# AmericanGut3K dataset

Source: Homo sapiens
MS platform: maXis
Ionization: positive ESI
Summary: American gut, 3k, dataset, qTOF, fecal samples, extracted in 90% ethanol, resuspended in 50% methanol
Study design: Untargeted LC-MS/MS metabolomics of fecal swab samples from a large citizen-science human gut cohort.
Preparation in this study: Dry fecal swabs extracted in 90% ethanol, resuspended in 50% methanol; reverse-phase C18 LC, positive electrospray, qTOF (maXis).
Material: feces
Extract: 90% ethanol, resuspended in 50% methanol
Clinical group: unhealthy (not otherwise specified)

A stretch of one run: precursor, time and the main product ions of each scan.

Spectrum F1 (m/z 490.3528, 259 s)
490.3581 999
430.3315 967
161.1334 275
383.2884 273
255.2092 263
273.2235 230
431.3510 164
187.1514 159
488.3462 146
413.3282 144
412.3217 139
274.2249 129
488.3051 121
319.0846 114
159.1142 109
471.3120 109
433.1852 97
473.3459 94
130.9985 92
317.1773 92
244.7608 89
401.2960 87
161.0962 84
181.1044 84
245.1987 84
165.0869 79
179.1317 79
411.2982 77

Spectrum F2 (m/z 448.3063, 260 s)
448.3091 999
337.2496 135
373.2758 114
327.2649 112
147.1169 87
309.2596 78
412.2885 70
133.1037 69
201.1637 66
355.2609 62
316.1881 61
295.1937 55
161.1347 54
269.1858 54
338.2549 50
231.1832 48
411.2990 47
225.1619 45
235.1725 44
375.2899 43
230.1168 40
135.1139 37
191.1034 36
227.1389 36
372.8383 36
193.0432 35
446.3201 33
357.9811 32

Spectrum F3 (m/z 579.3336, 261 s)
579.3334 999
577.3068 78
89.0590 71
400.2312 60
563.3157 60
455.1240 54
541.7206 47
175.0780 45
302.1641 45
202.9802 44
313.1555 43
401.1382 42
533.2326 42
577.2142 42
152.0580 40
257.1376 40
335.2034 40
171.0032 38
357.1523 38
374.1382 38
531.2255 38
143.1072 36
471.1787 36
147.0399 35
156.9860 35
259.2489 35
536.1584 35
193.0507 34

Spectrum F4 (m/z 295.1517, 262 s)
295.1540 999
235.1261 276
213.1464 141
293.1374 141
177.1278 101
123.0787 89
135.0804 86
267.1358 83
91.0501 74
149.1247 74
109.1048 70
258.2154 70
215.8697 64
200.1278 61
99.0815 55
255.1218 52

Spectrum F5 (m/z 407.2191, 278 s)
407.2243 999
164.9836 132
325.2497 132
174.9350 123
350.2235 111
244.1558 108
388.2603 99
183.1718 93
207.2183 90
199.1209 87
307.2495 84
324.2330 81
169.1632 78
252.1697 78
290.0045 78
315.1355 78
353.2466 75
369.0088 75
117.0709 72
154.0938 72
251.1629 72
358.1676 72
250.1362 69
343.0656 69
176.0599 66
293.1471 66
352.2236 66
389.2880 66

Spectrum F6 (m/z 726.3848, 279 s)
726.3877 999
601.2964 210
343.1677 209
416.1955 175
344.1757 111
583.2844 106
602.2993 105
415.1843 89
541.2932 78
275.1698 75
476.2200 72
345.1770 69
417.1867 65
542.2983 57
309.1271 53
699.4890 53
690.3689 51
171.0958 49
723.3302 48
407.2142 46
283.1317 41
310.1245 41
691.4107 41
707.3925 40
709.0295 40
724.3682 40
249.1121 38
300.1520 38

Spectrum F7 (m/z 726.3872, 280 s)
726.3843 999
601.3005 130
416.2046 113
602.3052 111
583.2865 109
542.2982 92
344.1736 76
343.1636 73
541.2792 73
299.1406 66
708.3688 65
314.1612 60
309.1202 58
476.2153 57
398.1810 54
666.3077 54
342.1605 53
667.4031 49
321.1216 48
474.1990 48
301.1329 47
724.3534 47
546.3422 46
666.3632 46
275.1730 45
430.2433 44
170.0653 42
451.2577 41

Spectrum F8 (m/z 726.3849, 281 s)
726.3827 999
601.3026 211
344.1671 196
343.1737 167
309.1203 160
599.2630 157
314.1582 120
160.0825 106
436.2250 103
724.3664 101
417.1862 98
427.6933 91
382.1835 88
299.1413 83
459.1959 83
576.1996 83
702.3386 83
133.1512 81
263.1670 79
387.0457 79
169.0176 76
273.1441 76
584.2826 76
434.1782 71
538.2742 71
121.0054 69
156.9848 69
416.1918 69

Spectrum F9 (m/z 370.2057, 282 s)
310.1788 999
132.0114 794
147.1186 749
91.0528 681
133.1038 511
306.1967 488
322.1426 465
163.0532 443
286.0821 443
311.1891 443
160.0469 420
283.1671 420
93.0529 409
355.2085 409
197.0913 375
297.9846 352
97.0115 341
149.0960 341
287.2029 341
295.1485 341
174.0420 329
332.4076 329
267.1528 318
264.1733 307
146.0276 295
154.0804 295
194.1012 295
339.0108 295

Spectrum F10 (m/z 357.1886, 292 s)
357.1871 999
355.2473 166
177.1647 72
177.1283 48
137.0555 47
195.1445 42
163.1139 38
312.6738 38
355.2174 38
337.1805 35
131.0783 34
142.0898 34
173.0770 34
219.8690 34
313.1597 34
341.1101 34
325.1292 32
342.2400 31
345.2408 31
355.1969 31
242.1857 30
115.0745 28
187.0573 28
284.0271 28
330.1350 28
339.2352 28
166.0916 27
119.0833 25

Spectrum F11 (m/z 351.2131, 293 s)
351.2133 999
171.1392 474
209.1129 102
317.1914 99
227.2006 94
100.0835 91
141.0666 86
205.1203 80
330.1523 80
149.0169 78
80.9465 72
309.9695 70
195.1343 67
228.2007 64
151.0845 62
103.0378 59
219.1348 54
235.0835 51

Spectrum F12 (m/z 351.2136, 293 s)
351.2176 999
171.1383 482
227.1987 177
263.1162 107
318.1816 97
349.1836 94
304.1993 83
163.0698 73
129.0658 70
211.1170 68
305.1764 68
259.1414 63
317.2013 60
288.1120 55
183.1009 52
144.0949 50
254.9267 47
261.1885 44
338.0062 44
273.1571 42

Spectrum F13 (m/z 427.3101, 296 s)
171.1377 999
409.2819 154
172.1411 105
410.2761 30
177.1092 22
427.3144 21
171.0235 11
173.1409 11

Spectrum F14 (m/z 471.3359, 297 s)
171.1377 999
453.3054 177
172.1405 122
454.3040 45
471.3336 34
133.0848 34
89.0582 25
177.1118 12

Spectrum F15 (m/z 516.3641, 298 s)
171.1376 999
514.3574 228
497.3326 191
172.1410 112
133.0853 45
498.3373 40
89.0575 33
177.1127 28
516.3685 14
499.3424 12

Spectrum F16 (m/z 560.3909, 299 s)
171.1377 999
558.3841 412
541.3586 218
172.1411 107
542.3636 55
133.0849 55
89.0591 51
177.1107 37
560.3898 32
303.2163 18
543.3625 16
419.2305 15

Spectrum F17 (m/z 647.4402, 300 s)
171.1371 999
629.4142 169
647.4455 163
172.1411 128
133.0871 62
630.4050 44
177.1111 38
89.0581 38
507.2799 22
215.1636 19
127.1126 12
631.4143 11

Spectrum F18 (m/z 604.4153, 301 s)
171.1378 999
602.4103 542
585.3850 200
172.1417 116
133.0852 54
89.0594 46
586.3862 42
604.4147 38
177.1116 23
463.2514 22
265.1639 18
215.1621 15
303.2177 14
127.1099 14
221.1401 14
347.2410 13
173.1434 10

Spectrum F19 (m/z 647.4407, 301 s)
171.1375 999
647.4397 273
629.4097 180
172.1420 103
630.4135 77
133.0851 71
89.0591 67
177.1115 38
507.2761 17
303.2157 13
221.1348 12
631.4163 12
585.3853 10

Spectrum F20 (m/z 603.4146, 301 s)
171.1377 999
585.3845 178
603.4151 173
172.1410 108
133.0848 63
89.0595 54
586.3851 52
177.1119 26
127.1116 19
303.2172 18
215.1612 18
107.0679 13
90.0627 12
117.0906 12
587.3817 10

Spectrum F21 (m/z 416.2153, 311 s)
119.0848 999
120.0873 145
135.0782 102
281.1392 55
221.1547 54
416.2141 43
121.0989 36
397.3087 36
391.1465 34
107.0841 27
111.0450 26
398.3186 26
147.0642 23
187.1535 23
409.1515 22
83.0501 17
103.0498 16
339.0757 16
95.0897 16
127.0372 16
266.2784 16
373.1367 16
245.1832 15
414.2181 15
161.1374 15
357.1400 15
104.0607 14
341.1984 14

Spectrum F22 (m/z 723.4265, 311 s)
411.2547 999
412.2548 433
389.2722 164
437.1508 145
721.4062 142
133.0892 125
413.2710 125
437.1936 118
143.1165 98
167.0983 98
481.2815 93
425.2952 91
452.8109 88
668.3667 86
393.2781 83
691.4783 81
153.0453 78
265.1586 78
587.3373 78
541.8469 76
721.4495 73
405.1403 71
568.1815 71
147.1168 69
237.1505 69
703.4396 69
102.0681 66
285.2430 66

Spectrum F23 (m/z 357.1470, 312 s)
357.1474 999
332.1924 180
355.2621 157
117.0702 121
236.2299 111
253.2191 105
346.9917 105
171.1053 95
286.1011 95
120.0879 92
333.1789 85
355.1268 85
191.0856 79
233.0691 79
141.0866 75
337.2345 75
285.2231 65
173.0581 62
340.2854 62
151.1049 59
223.0810 59
299.2339 59
331.1892 56
352.9724 56
277.0106 52
355.3270 52

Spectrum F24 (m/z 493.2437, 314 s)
493.2454 999
445.1526 123
373.2010 110
491.2029 102
254.2024 100
375.2005 100
133.1019 96
177.1254 94
135.1105 92
233.2381 92
137.1285 84
419.1926 84
490.3951 80
125.9389 78
444.1998 74
455.3185 74
172.1298 72
255.9866 72
451.1566 72
138.0309 69
163.1082 69
195.1444 69
413.2565 65
313.8750 63
433.2182 63
447.7831 63
197.1483 61
95.0893 59

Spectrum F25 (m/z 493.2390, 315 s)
493.2448 999
175.1570 252
175.0814 202
435.2351 192
81.0695 178
444.1419 172
314.1782 168
357.1540 161
433.2157 158
131.0834 148
373.2032 145
374.2654 141
453.1658 141
227.0525 131
455.3174 118
162.1122 108
265.0088 108
374.1774 108
427.1456 108
490.3566 108
171.0486 104
175.1094 104
215.1724 104
444.2882 104
163.1488 101
490.7882 101
491.3278 101
79.0529 94

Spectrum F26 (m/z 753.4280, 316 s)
753.4232 999
277.0897 268
499.3187 160
500.3298 114
278.0934 71
405.1657 71
316.3004 65
89.0610 51
345.2092 41
751.3439 41
155.0090 40
699.1458 38
95.0824 36
411.3698 36
415.2024 36
133.0886 35
228.0598 35
245.1592 34
257.1663 34
749.4650 34
513.0247 33
131.0873 32
215.1383 32
456.3054 32
475.2047 32
324.2852 31
444.1705 31
607.7630 31

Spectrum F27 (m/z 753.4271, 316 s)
753.4202 999
277.0918 265
499.3252 95
500.3252 91
598.7158 45
103.0749 44
194.0749 39
83.0845 38
747.3203 38
315.3006 36
457.2830 35
735.5077 35
179.1439 33
275.3098 31
369.1374 31
457.2564 31
750.3876 31
373.2705 30
440.1350 30
751.4897 30
92.0404 29
201.1622 29
206.0177 29
278.0921 29
423.2136 29
185.1299 28
243.1560 28
750.9488 28

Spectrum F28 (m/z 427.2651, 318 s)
285.2416 999
425.2484 162
254.2506 125
286.2432 123
365.2108 121
427.2608 102
408.2537 90
329.0530 82
155.0120 78
197.1320 78
212.2178 78
305.2083 76
304.9494 70
133.0997 66
204.1803 66
209.1254 65
216.0605 65
325.2075 65
271.2118 63
284.2795 63
312.1346 63
372.2649 63
411.2133 61
85.0972 57
131.0834 57
286.2157 57
401.2236 57
176.1456 55

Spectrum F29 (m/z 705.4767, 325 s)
357.2801 999
373.2763 554
355.2572 295
135.1187 286
285.1838 212
374.2682 197
358.2814 192
149.1362 147
356.2769 144
275.2011 133
276.2170 133
339.2777 133
119.0852 112
203.1443 112
315.2410 109
356.2508 109
585.2999 109
510.8157 103
227.1792 100
248.1691 100
249.1482 100
231.1917 97
405.2270 97
121.0686 94
229.1996 94
260.1597 94
339.3209 94
337.2516 91

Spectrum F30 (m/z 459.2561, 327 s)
459.2552 999
145.1007 152
397.1185 123
269.1778 89
295.2332 80
456.3490 78
302.1616 74
283.0831 72
440.1479 72
137.1374 69
173.0745 69
83.0861 65
109.0997 65
168.1441 65
117.0676 63
217.1908 63
433.2772 63
169.1010 60
405.1539 58
284.1920 56
315.1721 56
422.1672 56
265.2126 54
269.2276 54
284.2801 54
457.2679 54
163.1426 49
189.1664 49

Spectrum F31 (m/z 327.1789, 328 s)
327.1750 999
91.0524 112
229.1507 104
149.1142 74
173.0042 72
282.1667 70
98.9844 68
289.1565 68
151.1158 64
109.0991 59
171.0077 57
233.9482 55
127.1140 53
159.0809 53
190.9959 53
165.1158 51
117.0737 49
279.1603 49
228.2330 45
95.0156 42
177.0889 42
275.2025 42
325.1744 42
119.0824 40
283.1542 40
282.2822 38
205.0309 36
210.2130 36

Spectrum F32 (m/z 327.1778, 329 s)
327.1779 999
325.1663 87
91.0160 77
151.0735 73
325.2006 73
111.1214 68
215.7753 66
267.2047 64
98.9815 60
285.2818 60
85.0989 53
121.1020 49
245.1186 49
150.0937 47
152.9984 47
169.0626 47
147.1196 45
149.0348 43
309.2807 43
295.2319 41
169.1458 36
265.8624 36

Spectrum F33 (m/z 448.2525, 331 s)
448.2538 999
437.1868 214
277.0061 192
421.1327 192
426.1455 155
434.2680 134
388.2231 129
403.1840 129
401.1714 111
444.1603 111
385.1141 108
419.1719 105
143.0836 103
132.0080 100
90.0533 97
165.0909 97
311.2610 97
331.1959 97
425.1772 97
81.0698 92
405.1548 92
85.0642 90
210.9751 90
370.2434 87
400.9640 87
151.0755 84
192.0393 84
141.0694 79

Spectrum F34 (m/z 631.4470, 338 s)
199.1690 999
200.1719 159
631.4479 151
613.4160 141
133.0845 63
89.0594 59
614.4207 54
615.4243 21
177.1106 19
463.2557 17
201.1745 14
331.2457 12
155.1431 12

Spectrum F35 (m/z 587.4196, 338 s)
199.1689 999
569.3913 160
587.4195 129
200.1732 114
570.3923 50
133.0862 49
89.0584 28
177.1122 17
571.4030 15
584.2803 15
331.2476 14
201.1756 14
419.2209 11

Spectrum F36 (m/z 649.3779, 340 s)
649.3819 999
647.3605 170
591.3695 52
397.2437 37
287.2002 34
645.6171 31
646.3876 28
298.2541 27
198.1432 26
239.2462 26
261.2201 26
419.2183 25
385.2138 25
496.3065 25
587.2996 25
149.1295 24
200.1709 24
469.8855 24
551.2488 24
146.0515 22
438.2128 22
201.0380 21
300.2859 21
145.1069 20
289.2466 20
420.7555 20
93.0600 19
131.0849 19

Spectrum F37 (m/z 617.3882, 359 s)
617.3875 999
245.9383 327
540.0093 324
393.9708 305
247.9320 249
475.9934 238
331.9529 214
477.9865 197
227.9252 187
277.0913 160
269.9358 159
243.9388 156
558.0132 148
246.9194 147
455.9862 131
274.9336 127
289.9482 124
411.9818 123
212.9172 114
287.9464 113
309.9526 110
413.9804 105
285.9532 104
415.9728 99
329.9611 97
351.9606 95
204.9740 87
267.9408 80

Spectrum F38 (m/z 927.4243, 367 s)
927.4238 999
925.4349 268
867.3954 159
627.3145 108
868.4067 101
807.3809 76
133.0837 74
367.2582 69
869.3964 65
923.5242 62
131.0899 58
925.5594 57
305.2287 56
683.4027 51
165.0715 50
687.3217 49
923.0720 49
160.1207 48
865.4185 48
365.2529 43
308.1712 40
747.3739 40
567.3021 39
447.2661 36
923.4092 35
145.1022 33
197.1319 33
398.2084 32

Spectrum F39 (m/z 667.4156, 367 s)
667.4086 999
133.0854 593
89.0594 575
177.1115 381
166.0919 239
85.0997 223
665.4375 189
451.2320 185
254.1432 176
665.7559 169
144.0740 162
660.0831 162
221.1385 147
355.2313 144
618.0305 131
188.0664 129
163.1056 126
149.0933 122
247.2066 122
173.1300 117
407.1976 113
131.0822 108
383.7477 108
664.3380 108
286.8508 106
339.7350 106
664.4526 106
151.0217 104

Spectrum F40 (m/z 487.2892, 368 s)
487.2896 999
485.3121 288
221.1322 78
471.3322 69
177.1132 67
150.1353 53
175.0849 53
112.0826 47
140.0600 47
164.0061 44
134.0688 43
257.0970 43
321.1968 43
194.0792 42
246.1933 42
442.2773 42
341.2610 40
115.0483 39
133.0723 39
177.9944 39
310.1911 39
447.2446 39
452.1668 39
173.1349 38
344.2613 38
374.3244 38
91.0552 36
145.0247 36

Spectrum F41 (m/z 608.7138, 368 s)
133.0856 999
608.7082 709
89.0586 695
177.1117 546
188.1031 392
121.0662 298
232.1335 292
601.3779 271
85.0995 265
175.0986 254
407.2085 248
147.0826 240
429.2654 234
127.1465 231
451.2271 211
291.2335 206
221.1306 200
551.2832 200
603.0302 200
333.2181 192
124.0814 184
210.1147 175
276.1619 175
247.2059 173
237.1521 161
606.7159 159
227.1990 156
166.0884 150

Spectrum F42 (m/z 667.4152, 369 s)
667.4101 999
89.0579 675
665.4235 608
133.0853 471
85.0989 366
665.7586 311
166.0893 275
247.2060 240
144.0769 226
177.1153 215
609.3336 186
660.0756 162
188.1065 160
232.1347 160
221.1364 158
302.1763 158
495.2478 158
165.0875 155
661.4147 151
309.1925 144
407.2017 142
595.3428 142
291.8274 140
121.0639 135
175.1008 135
243.1468 135
359.1916 135
191.1049 133

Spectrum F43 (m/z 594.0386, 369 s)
133.0843 999
89.0581 659
177.1111 579
594.0324 461
188.1039 347
175.0980 309
592.0432 301
85.1000 292
407.2037 262
199.1251 257
221.1378 245
247.2084 238
311.2032 230
144.0754 223
210.1169 223
121.0639 211
165.0908 199
588.3479 181
232.1272 180
495.2509 168
587.0436 157
127.1457 155
588.0313 154
451.2286 145
131.0718 124
146.0948 121
333.2308 120
592.3787 115

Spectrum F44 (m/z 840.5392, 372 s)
840.5385 999
837.5025 98
838.0099 68
227.2013 37
838.5095 36
639.3575 25
839.0088 22
228.2031 22
836.5876 21
133.0868 19
89.0593 15
229.2085 14

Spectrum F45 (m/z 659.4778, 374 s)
227.2005 999
659.4781 164
228.2038 142
641.4465 108
133.0851 67
89.0587 58
642.4511 37
177.1120 32
463.2509 16
643.4526 14
221.1365 13
229.2059 11

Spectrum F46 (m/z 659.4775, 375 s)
227.2006 999
659.4769 183
228.2041 160
641.4474 117
133.0852 75
89.0589 64
642.4492 41
177.1121 31
463.2498 20
229.2071 15
271.2279 11
643.4553 10

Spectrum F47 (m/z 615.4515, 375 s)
227.2008 999
228.2039 150
615.4512 140
597.4218 135
89.0593 56
133.0851 51
598.4244 49
177.1113 24
419.2271 16
229.2071 15
599.4278 13
271.2274 10

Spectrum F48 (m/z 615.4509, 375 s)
227.2005 999
615.4516 213
597.4213 198
228.2035 148
598.4244 69
133.0854 53
89.0592 42
177.1117 35
419.2254 18
599.4295 17
229.2056 12
359.2802 11

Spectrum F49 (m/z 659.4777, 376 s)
227.2007 999
659.4774 173
228.2043 144
641.4478 118
133.0854 65
89.0587 57
642.4501 40
177.1111 29
463.2527 17
597.4218 14
221.1388 14
359.2799 12
229.2059 11

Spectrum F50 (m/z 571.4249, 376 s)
227.2004 999
228.2036 148
553.3952 132
571.4253 92
554.3985 45
133.0855 42
89.0586 34
177.1108 20
229.2076 13
375.1977 11

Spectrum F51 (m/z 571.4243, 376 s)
227.2004 999
553.3951 158
228.2039 155
571.4244 97
554.3972 53
133.0852 44
89.0589 36
177.1126 22
375.1984 12
229.2057 12
359.2806 10
